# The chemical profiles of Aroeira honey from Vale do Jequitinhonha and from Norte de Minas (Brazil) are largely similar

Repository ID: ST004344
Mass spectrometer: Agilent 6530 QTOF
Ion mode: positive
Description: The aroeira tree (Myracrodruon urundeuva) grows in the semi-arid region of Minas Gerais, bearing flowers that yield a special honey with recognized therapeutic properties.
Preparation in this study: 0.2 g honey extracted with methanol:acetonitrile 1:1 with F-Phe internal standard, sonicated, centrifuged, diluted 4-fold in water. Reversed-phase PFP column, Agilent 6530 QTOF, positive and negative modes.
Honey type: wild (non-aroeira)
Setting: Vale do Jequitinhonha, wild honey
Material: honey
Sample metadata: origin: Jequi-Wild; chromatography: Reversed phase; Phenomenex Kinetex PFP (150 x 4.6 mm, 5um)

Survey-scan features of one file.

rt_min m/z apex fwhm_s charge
2.39 232.130 4.8e3 7 -
2.39 458.185 4.7e3 4 1
2.39 307.062 4.5e3 3 -
2.40 234.098 1.2e5 7 1
2.40 308.134 3.8e4 4 -
2.40 200.045 3.2e4 6 2
2.40 363.177 2.9e4 3 1
2.40 149.023 2.7e4 4 1
2.40 158.997 1.9e4 6 1
2.40 494.199 1.9e4 4 1
2.40 252.108 1.6e4 5 1
2.40 143.019 1.1e4 3 1
2.40 145.009 6.6e3 3 -
2.40 295.011 6.0e3 3 -
2.40 157.008 5.3e3 3 -
2.40 114.947 5.2e3 2 -
2.40 187.017 4.6e3 4 -
2.40 110.071 4.2e3 10 -
2.40 325.072 4.2e3 3 -
2.40 186.970 4.1e3 3 -
2.40 234.990 3.9e3 4 -
2.40 130.050 7.0e4 3 1
2.40 174.969 1.6e4 3 -
2.40 481.213 1.4e4 4 1
2.40 414.161 1.1e4 5 1
2.40 922.010 6.8e3 7 1
2.40 102.055 5.7e3 8 -
2.40 290.084 5.5e3 2 -
2.40 480.182 5.5e3 10 -
2.40 397.074 5.2e3 4 -
2.40 247.040 5.0e3 3 -
2.40 160.097 4.9e3 4 1
2.40 170.035 4.7e3 5 -
2.40 396.151 4.3e3 9 1
2.40 470.186 4.0e3 5 -
2.41 250.093 7.0e4 3 1
2.41 281.071 3.0e4 8 2
2.41 232.082 1.6e4 4 1
2.41 317.096 1.5e4 3 -
2.41 245.073 6.7e3 2 -
2.41 383.113 5.9e3 3 -
2.41 204.087 5.9e3 13 -
2.41 268.103 5.1e3 4 -
2.41 547.146 4.7e3 3 1
2.41 220.082 4.4e3 7 -
2.41 172.061 4.3e3 4 -
2.42 203.053 2.1e5 6 1
2.42 259.093 1.8e5 4 1
2.42 362.098 1.0e5 2 2
2.42 277.104 9.6e4 3 -
2.42 295.114 3.9e4 4 1
2.42 211.071 3.8e4 4 1
2.42 370.092 3.2e4 2 2
2.42 533.156 2.5e4 2 2
2.42 443.124 2.0e4 2 -
2.42 133.061 1.3e4 4 -
2.42 371.101 1.2e4 2 -
2.42 541.151 1.2e4 2 2
2.42 354.109 1.0e4 2 2
2.42 524.150 9.3e3 6 -
2.42 241.080 9.3e3 2 -
2.42 218.066 6.9e3 4 -
2.42 451.117 6.7e3 2 -
2.42 709.199 5.4e3 2 -
2.42 452.126 5.0e3 2 -
2.42 614.181 4.4e3 3 -
2.42 231.098 4.2e3 8 -
2.42 187.079 4.1e3 4 -
2.43 174.113 9.2e3 6 -
2.43 194.046 5.9e3 3 -
2.43 270.065 5.6e3 3 -
2.43 242.067 5.4e3 3 -
2.44 191.039 2.3e4 8 2
2.44 216.087 1.6e4 8 1
2.44 294.119 5.5e3 5 -
2.45 458.155 6.1e3 3 -
2.45 201.007 5.4e3 8 -
2.45 134.045 4.5e3 5 -
2.45 457.167 1.2e4 4 -
2.45 188.092 1.0e4 5 -
2.46 104.107 2.6e5 3 1
2.46 248.113 3.8e4 8 1
2.46 176.092 2.8e4 3 1
2.46 525.123 2.1e4 4 1
2.46 278.088 1.5e4 3 1
2.46 130.086 1.4e4 3 -
2.46 486.182 1.0e4 15 -
2.46 182.034 9.0e3 5 2
2.46 112.076 8.1e3 3 -
2.46 329.085 6.8e3 5 1
2.46 491.137 4.8e3 8 1
2.46 161.066 4.8e3 8 -
2.46 158.082 4.6e3 3 -
2.46 148.060 4.4e3 6 -
2.47 347.096 2.0e5 5 1
2.47 509.148 1.4e5 5 1
2.47 309.130 4.9e4 5 1
2.47 363.070 3.3e4 4 1
2.47 266.123 1.6e4 8 -
2.47 110.976 9.5e3 5 -
2.47 468.172 7.7e3 6 1
2.47 163.060 6.9e3 6 -
2.47 256.082 4.7e3 6 -
2.47 247.083 4.1e3 3 -
2.48 127.039 1.1e5 5 1
2.48 291.119 5.4e4 7 1
2.48 145.050 4.5e4 6 1
2.48 273.109 3.5e4 6 -
2.48 473.127 1.9e4 4 1
2.48 272.068 1.5e4 5 2
2.48 115.039 1.4e4 6 1
2.48 325.115 1.3e4 6 -
2.48 181.050 1.1e4 6 1
2.48 199.060 8.8e3 7 -
2.48 274.108 6.1e3 5 -
2.48 177.055 5.9e3 5 -
2.48 650.249 5.6e3 3 1
2.48 180.087 4.1e3 7 1
2.49 223.061 1.1e4 5 1
2.49 170.996 8.8e3 4 -
2.49 225.084 8.7e3 6 -
2.49 165.055 8.1e3 5 1
2.49 235.061 8.1e3 5 1
2.49 139.039 8.0e3 5 -
2.49 193.049 7.9e3 5 -
2.49 207.066 7.8e3 4 -
2.49 397.113 6.5e3 4 -
2.49 635.180 5.5e3 6 -
2.49 125.023 4.6e3 8 -
2.49 153.055 4.2e3 6 -
2.50 433.134 5.6e4 4 1
2.50 109.029 4.7e4 7 1
2.50 271.082 3.2e4 5 -
2.50 253.071 2.8e4 5 1
2.50 246.098 2.4e4 5 -
2.50 289.092 2.3e4 6 1
2.50 415.124 2.2e4 4 1
2.50 241.072 1.8e4 6 1
2.50 282.119 1.6e4 5 1
2.50 451.144 1.6e4 4 1
2.50 144.066 1.3e4 13 -
2.50 595.187 1.2e4 4 1
2.50 123.044 1.0e4 5 1
2.50 111.044 8.7e3 7 -
2.50 151.039 8.5e3 6 -
2.50 229.071 7.8e3 6 -
2.50 353.092 7.2e3 5 -
2.50 739.227 6.6e3 4 1
2.50 135.044 5.9e3 6 -
2.50 186.077 5.6e3 8 -
2.50 169.050 5.4e3 6 -
2.50 149.060 4.9e3 5 -
2.50 757.240 4.4e3 4 1
2.50 189.055 4.1e3 4 -
2.50 107.050 4.1e3 5 -
2.50 137.060 4.0e3 6 -
2.50 120.066 4.0e3 5 -
2.50 264.109 9.1e4 5 1
2.50 577.177 1.7e4 4 1
2.50 360.152 1.2e4 11 1
2.50 163.039 5.1e3 5 -
2.50 307.103 5.0e3 8 -
2.50 255.098 4.0e3 7 -
2.52 707.221 1.0e4 4 1
2.52 276.108 9.0e3 5 -
2.52 471.183 6.3e3 6 1
2.53 116.107 1.7e4 4 1
2.53 276.109 8.9e3 5 -
2.53 687.178 4.3e3 7 -
2.54 146.082 5.7e5 4 1
2.54 128.071 6.1e4 5 -
2.54 671.201 4.1e4 9 1
2.54 158.118 3.1e4 4 1
2.54 101.079 1.6e4 4 1
2.54 995.307 6.7e3 5 1
2.55 162.113 2.3e4 3 1
2.55 833.253 1.3e4 6 1
2.55 144.102 1.2e4 4 -
2.56 278.124 2.3e4 6 -
2.56 511.164 4.6e3 5 -
2.56 274.077 7.4e3 4 -
2.56 370.084 5.0e3 5 2
2.57 365.107 1.1e6 12 1
2.57 381.081 1.2e5 12 1
2.57 292.087 4.0e4 3 1
2.57 328.107 3.1e4 4 1
2.57 244.064 2.1e4 4 1
2.57 310.097 1.8e4 3 1
2.57 210.077 7.1e3 3 -
2.57 166.054 6.6e3 3 -
2.57 444.171 5.1e3 7 1
2.57 228.087 4.9e3 5 -
2.57 202.071 4.0e3 4 -
2.57 242.102 4.0e3 5 -
2.58 258.110 4.2e4 4 -
2.58 614.180 7.5e3 11 2
2.58 451.111 5.9e3 11 -
2.58 298.116 5.5e3 3 -
2.58 691.205 4.1e3 9 -
2.58 217.069 4.0e3 2 -
2.59 160.097 9.8e4 3 1
2.59 114.091 1.1e4 3 -
2.59 695.207 8.7e3 9 2
2.59 129.067 8.6e3 3 -
2.59 354.109 6.8e3 5 2
2.59 280.103 6.4e3 3 -
2.59 435.134 5.5e3 11 2
2.59 142.087 4.7e3 4 -
2.59 938.285 4.1e3 6 2
2.60 148.097 8.8e3 3 -
2.60 444.127 5.0e3 11 -
2.61 851.264 1.2e4 7 1
2.61 532.137 5.8e3 9 2
2.61 118.087 7.3e5 4 1
2.61 776.233 2.1e4 5 2
2.61 516.161 4.6e3 9 2
2.62 524.150 3.1e4 9 2
2.62 1028.318 1.2e4 4 2
2.62 235.166 8.5e3 3 -
2.62 784.221 8.0e3 5 2
2.62 768.244 5.1e3 5 2
2.62 1036.304 4.2e3 3 2
2.63 527.159 4.6e5 8 1
2.63 116.071 2.6e5 4 1
2.63 620.240 1.6e5 3 1
2.63 140.068 2.9e4 4 1
2.63 543.132 2.9e4 8 1
2.63 458.186 2.3e4 3 1
2.63 782.291 8.2e3 4 1
2.63 1063.264 4.3e3 3 1
2.64 482.185 1.6e4 4 1
2.66 443.124 3.4e4 11 2
2.66 277.091 1.2e4 7 -
2.67 296.132 5.3e3 4 -
2.67 547.144 4.7e3 13 1
2.67 258.104 3.3e4 4 -
2.67 288.108 8.8e3 3 -
2.67 248.113 7.9e3 4 -
2.67 335.094 7.4e3 9 -
2.67 439.143 5.6e3 4 -
2.67 259.102 5.4e3 4 -
2.67 280.097 5.4e3 3 -
2.67 124.076 4.1e3 4 -
2.67 739.161 4.1e3 13 -
2.67 358.149 4.0e3 4 -
2.68 349.119 1.7e4 5 -
2.68 409.132 6.2e3 3 -
2.68 396.186 5.8e3 4 -
2.68 397.043 4.7e3 13 1
2.69 205.082 2.1e4 5 1
2.69 353.092 1.7e4 6 2
2.69 605.176 1.5e4 4 2
2.69 378.177 1.4e4 5 1
2.69 174.112 1.2e4 3 1
2.69 306.155 1.1e4 3 1
2.69 168.066 9.5e3 3 -
2.69 187.071 8.9e3 4 -
2.69 705.183 6.4e3 4 1
2.69 188.091 4.5e3 3 -
2.70 689.211 1.1e5 3 1
2.70 360.164 1.9e4 3 1
2.70 143.082 1.7e4 2 -
2.70 144.102 1.4e4 3 1
2.70 559.095 1.1e4 4 1
2.70 857.259 8.9e3 10 2
2.70 190.107 7.4e3 3 -
2.70 721.148 5.4e3 3 1
2.70 126.092 4.5e3 3 -
2.70 686.203 4.5e3 3 2
2.70 158.082 4.1e3 5 -
2.71 260.114 5.1e5 5 1
2.71 138.055 4.2e5 3 1
2.71 278.124 1.5e5 8 1
2.71 272.066 3.0e4 7 2
2.71 128.071 2.2e4 4 1
2.71 242.103 2.1e4 10 -
2.71 232.120 1.8e4 8 1
2.71 214.107 1.2e4 10 1
2.71 263.060 7.4e3 5 2
2.71 525.151 6.9e3 7 -
2.71 277.001 6.5e3 14 1
2.71 146.118 4.1e3 3 -
2.72 162.113 1.5e5 4 1
2.72 160.037 1.2e4 6 -
2.72 182.034 7.8e3 11 -
2.72 323.219 3.9e3 3 -
2.72 130.086 1.1e5 6 1
2.72 200.044 8.2e3 15 2
2.72 361.088 4.7e3 10 -
2.73 300.106 1.4e4 8 1
2.73 258.109 1.0e4 15 -
2.73 707.220 8.9e3 4 1
2.73 170.997 7.3e3 22 -
2.73 157.008 6.7e3 29 -
2.73 259.040 5.6e3 11 -
2.73 201.007 5.0e3 18 -
2.73 143.020 4.3e3 19 -
2.73 126.948 4.2e3 20 -
2.74 191.039 1.6e4 10 -
2.74 186.969 6.3e3 19 -
2.75 216.980 4.6e3 21 -
2.76 110.976 1.1e4 39 -
2.76 158.997 6.7e3 24 -
2.77 385.092 5.7e3 16 -
2.77 155.021 5.3e3 18 -
2.77 349.072 5.1e3 25 1
2.77 174.969 4.1e3 19 -
2.80 206.045 9.0e3 7 -
2.81 292.140 1.4e4 10 -
2.81 112.050 1.1e4 5 -
2.81 296.077 8.9e3 7 2
2.81 215.050 7.0e3 7 2
2.82 111.044 1.8e4 6 -
2.82 139.039 7.9e3 6 -
2.82 295.064 4.8e3 8 -
2.82 185.040 4.7e3 10 -
2.82 307.061 4.3e3 8 -
2.83 233.063 7.2e4 6 1
2.83 198.113 9.3e3 5 1
2.83 189.008 7.4e3 7 -
2.83 445.110 4.9e3 5 -
2.83 415.101 4.5e3 7 -
2.83 230.055 7.4e3 5 2
2.84 125.022 5.7e3 11 -
2.86 395.116 6.1e4 7 1
2.87 319.064 1.6e4 10 1
2.87 217.069 8.8e3 19 -
2.88 286.092 1.1e4 18 1
2.88 280.064 4.9e3 6 -
2.88 363.090 3.4e4 7 1
2.88 440.176 1.2e4 12 1
2.88 541.174 9.0e3 14 1
2.90 236.150 1.4e4 7 1
2.92 108.045 5.7e4 7 1
2.93 313.101 5.1e3 6 1
2.94 347.095 7.4e4 11 1
2.94 379.122 7.5e4 17 1
2.94 144.102 5.1e4 6 1
2.94 381.137 5.5e3 15 -
2.95 435.057 4.1e3 21 -
2.96 149.024 5.8e4 6 1
2.96 305.135 8.6e3 6 -
2.96 106.065 6.5e3 3 -
2.96 302.144 5.2e3 4 -
2.97 922.010 1.6e4 5 -
2.97 327.117 5.5e3 5 -
2.98 349.110 8.8e3 22 -
2.98 126.055 8.6e3 7 -
2.98 126.091 4.7e3 8 -
3.02 317.085 5.8e3 9 -
3.03 321.116 6.0e3 6 -
3.04 305.084 8.3e3 7 1
3.04 298.115 7.6e3 5 1
3.05 146.090 6.1e3 4 -
3.05 232.133 4.8e3 24 -
3.08 261.095 5.0e3 5 -
3.10 130.087 4.9e4 5 1
3.11 314.085 1.9e4 5 1
3.11 172.061 8.5e3 5 -
3.12 136.062 9.3e4 4 1
3.12 119.036 1.1e4 5 1
3.12 130.050 9.4e3 5 1
3.12 106.066 6.0e3 3 -
3.13 245.063 4.6e3 5 -
3.14 302.123 2.1e4 6 1
3.14 234.135 9.2e3 9 -
3.15 262.129 2.6e5 8 1
3.15 280.140 4.3e4 9 1
3.15 275.074 3.5e4 8 1
3.15 216.124 2.8e4 10 1
3.16 244.118 1.6e4 9 1
3.16 161.067 3.9e3 9 -
3.17 123.056 1.4e4 4 -
3.20 124.040 1.5e4 4 -
3.26 301.142 2.6e4 7 -
3.26 174.113 4.7e3 4 -
3.26 114.997 4.5e3 5 -
3.27 144.102 6.2e4 4 1
3.28 128.986 4.8e3 7 -
3.33 259.080 6.8e3 4 -
3.34 146.118 2.4e4 4 1
3.36 245.064 1.2e4 4 1
3.37 128.071 9.4e3 3 -
3.37 377.070 7.6e3 4 -
3.37 347.096 3.3e4 4 1
3.37 124.040 2.4e4 3 1
3.37 292.150 1.7e4 3 1
3.37 218.139 1.6e4 3 1
3.37 442.193 1.4e4 3 1
3.37 465.122 1.1e4 6 1
3.37 294.101 1.1e4 3 -
3.37 114.092 6.7e3 3 -
3.37 407.117 6.5e3 5 1
3.37 424.182 6.5e3 4 1
3.37 344.135 5.1e3 3 -
3.37 160.098 4.9e3 2 -
3.38 238.072 1.1e5 3 1
3.38 130.050 7.6e4 3 1
3.38 256.082 7.4e4 3 1
3.38 303.069 5.6e4 4 1
